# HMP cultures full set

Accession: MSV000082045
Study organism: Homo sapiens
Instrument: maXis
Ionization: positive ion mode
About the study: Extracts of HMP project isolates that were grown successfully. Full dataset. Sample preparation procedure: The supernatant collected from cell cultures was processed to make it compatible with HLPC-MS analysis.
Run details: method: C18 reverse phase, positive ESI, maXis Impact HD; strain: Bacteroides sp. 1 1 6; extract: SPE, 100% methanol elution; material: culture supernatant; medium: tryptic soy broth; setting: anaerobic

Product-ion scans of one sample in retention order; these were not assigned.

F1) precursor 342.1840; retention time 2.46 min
86.082 15
116.051 3
183.120 8
199.149 4
211.111 13
227.140 2
229.118 100
230.121 11
342.184 21

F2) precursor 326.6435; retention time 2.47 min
84.029 7
86.080 39
115.065 4
128.082 3
130.025 14
147.049 23
169.101 26
185.130 43
186.134 4
191.110 6
197.091 16
198.089 3
211.106 4
213.120 18
227.060 15
244.083 100
245.086 10
310.154 15

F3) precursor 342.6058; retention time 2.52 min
86.072 100
112.055 15
127.052 15
133.024 16
142.059 18
142.083 12
169.061 17
185.114 29
186.084 17
199.125 18
213.028 31
213.101 20
214.072 25
215.079 21
229.092 83
230.049 25
231.105 13
243.067 59

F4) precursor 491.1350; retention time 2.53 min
120.044 15
136.034 22
137.037 3
183.057 3
199.048 6
213.058 13
217.067 9
227.033 6
229.051 9
229.085 100
230.088 12
235.072 11
245.054 24
246.057 3
263.059 6
344.077 25
345.079 5
374.058 6

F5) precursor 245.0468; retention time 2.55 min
98.027 5
103.019 1
105.034 1
120.040 29
121.041 2
125.028 2
126.034 2
131.006 2
137.026 2
148.023 1
149.030 1
153.015 4
154.022 39
155.022 5
172.056 6
217.061 10
218.065 1
245.047 100

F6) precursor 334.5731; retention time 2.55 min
86.067 41
88.009 9
120.041 13
125.028 10
141.055 10
156.049 18
167.027 21
183.087 6
184.045 15
195.011 9
201.057 100
202.057 8
212.032 51
213.034 6
229.043 7
229.079 51
309.045 10
326.062 5

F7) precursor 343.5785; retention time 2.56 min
86.065 7
112.045 12
120.037 10
127.040 11
142.046 34
155.026 7
156.038 14
157.051 5
169.047 16
183.082 5
186.068 13
197.033 9
214.053 36
216.055 4
217.055 5
229.072 100
230.074 12
311.071 9

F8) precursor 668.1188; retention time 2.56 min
125.025 4
167.021 12
184.042 13
195.007 7
201.051 16
212.026 44
213.029 4
229.072 71
230.074 8
239.053 5
267.038 4
309.032 13
326.053 6
423.071 5
440.091 100
441.093 24
651.098 6
668.117 11

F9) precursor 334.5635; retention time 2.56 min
86.065 47
110.032 15
116.028 7
120.037 16
125.026 8
141.052 10
143.065 8
156.045 13
167.023 10
183.082 6
184.042 9
201.051 100
202.054 10
212.025 55
223.029 6
229.035 6
229.073 42
309.035 6

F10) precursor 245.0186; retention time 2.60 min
98.016 10
103.008 1
120.027 51
121.030 4
126.021 1
130.991 1
137.009 1
152.997 4
154.004 31
155.006 2
172.035 5
217.036 7
218.041 1
245.019 100

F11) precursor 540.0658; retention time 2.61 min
86.057 19
141.038 8
155.048 13
183.031 8
183.067 12
195.027 5
200.050 71
201.052 8
211.050 8
215.043 100
216.046 12
228.033 20
294.050 5
308.058 9
316.044 8
326.060 6
409.061 5
537.062 6

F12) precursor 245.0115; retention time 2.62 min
98.013 13
120.023 61
121.026 2
125.009 5
148.007 3
152.988 6
154.000 26
155.002 2
170.017 2
172.029 2
217.028 9
245.011 100

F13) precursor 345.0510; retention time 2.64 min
86.054 20
110.017 100
111.019 6
116.013 14
137.999 7
165.978 6
178.046 34
179.050 4
183.058 5
206.028 4
217.044 4
223.046 48
224.048 5
229.042 57
230.045 8
234.009 5
251.026 66
252.028 8

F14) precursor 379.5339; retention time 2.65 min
84.006 26
102.008 52
118.032 100
120.026 40
143.052 62
169.020 14
171.035 53
183.029 17
199.016 33
217.034 85
218.037 14
226.999 63
229.014 39
245.016 76
268.043 54
326.021 19
344.024 79
345.026 13

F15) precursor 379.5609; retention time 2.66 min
84.011 32
102.015 39
118.040 100
120.034 33
143.062 62
171.048 46
183.043 21
199.032 27
217.050 88
227.015 60
229.029 25
245.033 71
246.035 11
268.063 49
316.044 11
326.046 18
342.049 13
344.048 69

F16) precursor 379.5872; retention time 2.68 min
86.068 22
102.023 52
118.048 100
120.042 42
141.055 24
143.073 60
171.058 45
185.111 20
199.047 27
217.065 74
227.030 46
244.056 21
245.051 90
246.054 23
268.078 54
316.063 21
326.067 22
344.072 64

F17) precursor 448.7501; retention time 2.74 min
84.041 27
86.093 28
98.056 10
101.068 21
116.066 100
120.076 46
121.080 6
126.050 15
167.112 11
171.143 62
195.105 17
199.137 28
217.126 31
226.110 8
227.094 28
245.120 18
342.169 29
427.254 9

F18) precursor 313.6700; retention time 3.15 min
86.098 18
116.071 73
132.056 4
160.051 50
161.053 5
178.061 50
179.066 8
183.151 6
188.046 29
205.072 5
206.056 25
207.055 4
255.125 4
273.135 100
274.139 11
277.218 7
301.132 62
302.134 9

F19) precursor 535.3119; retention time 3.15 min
138.055 6
180.103 67
181.106 8
182.117 14
194.120 29
196.168 14
215.140 12
229.151 9
237.196 30
238.204 6
265.192 40
266.190 6
293.188 100
294.188 23
321.183 29
322.184 13
418.229 7
535.312 18

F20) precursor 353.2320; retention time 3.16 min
159.036 3
181.138 2
193.094 2
193.135 3
206.056 3
211.159 3
239.167 2
255.120 3
270.034 3
310.119 3
322.113 3
331.670 3
333.183 3
338.244 3
340.098 2
351.136 3
351.212 14
353.229 100

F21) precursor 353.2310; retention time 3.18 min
109.105 4
125.020 3
130.089 3
151.127 4
154.041 3
158.065 3
184.080 3
194.054 3
236.108 3
237.115 4
264.098 4
285.148 3
307.078 4
319.654 3
331.652 4
343.127 4
351.213 15
353.230 100

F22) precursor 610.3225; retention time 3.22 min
86.097 7
133.060 4
138.091 57
139.094 9
184.079 100
185.082 13
186.077 6
198.120 6
213.088 8
226.120 17
230.114 75
231.117 10
283.148 13
284.149 5
311.142 13
339.203 10
468.245 10
581.330 6

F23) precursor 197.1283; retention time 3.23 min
94.066 4
96.081 4
98.056 11
99.067 6
124.117 6
126.084 3
154.076 4
155.079 6
159.013 4
166.060 6
170.138 4
177.095 4
178.127 3
197.130 100

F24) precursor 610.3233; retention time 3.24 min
86.096 13
133.060 6
138.091 21
184.080 85
185.082 11
213.089 7
226.117 13
229.159 7
230.114 100
231.115 13
283.146 17
311.142 24
339.206 6
446.234 6
468.248 22
469.251 5
536.252 5
581.335 16

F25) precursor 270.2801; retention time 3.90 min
74.930 4
98.977 7
109.103 6
173.091 10
182.095 5
205.003 5
207.094 6
209.124 6
210.856 6
213.155 6
219.023 6
226.123 4
226.153 5
240.269 8
241.122 7
252.092 4
252.270 9
270.281 100

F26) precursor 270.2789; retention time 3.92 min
101.038 6
109.104 7
115.054 9
142.019 6
154.077 7
155.005 5
182.997 6
199.096 8
200.077 5
211.137 11
212.962 5
225.074 10
232.007 4
233.221 4
240.274 14
241.087 4
256.159 4
270.282 100

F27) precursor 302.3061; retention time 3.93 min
106.084 8
134.065 5
146.004 10
158.069 6
178.045 9
182.991 9
187.955 11
246.980 7
254.983 7
261.970 7
268.944 6
269.984 8
281.138 6
282.275 6
286.775 11
302.308 100

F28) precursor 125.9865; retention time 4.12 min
82.058 5
84.960 100
90.946 8
102.013 7

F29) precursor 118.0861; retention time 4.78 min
76.934 15
118.087 100

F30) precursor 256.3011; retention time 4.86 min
84.960 17
86.082 9
97.101 9
124.017 11
130.951 8
139.919 8
157.023 9
158.952 9
181.097 8
188.025 9
189.058 13
195.142 14
216.022 9
216.931 9
219.015 12
234.134 11
243.121 11
256.302 100
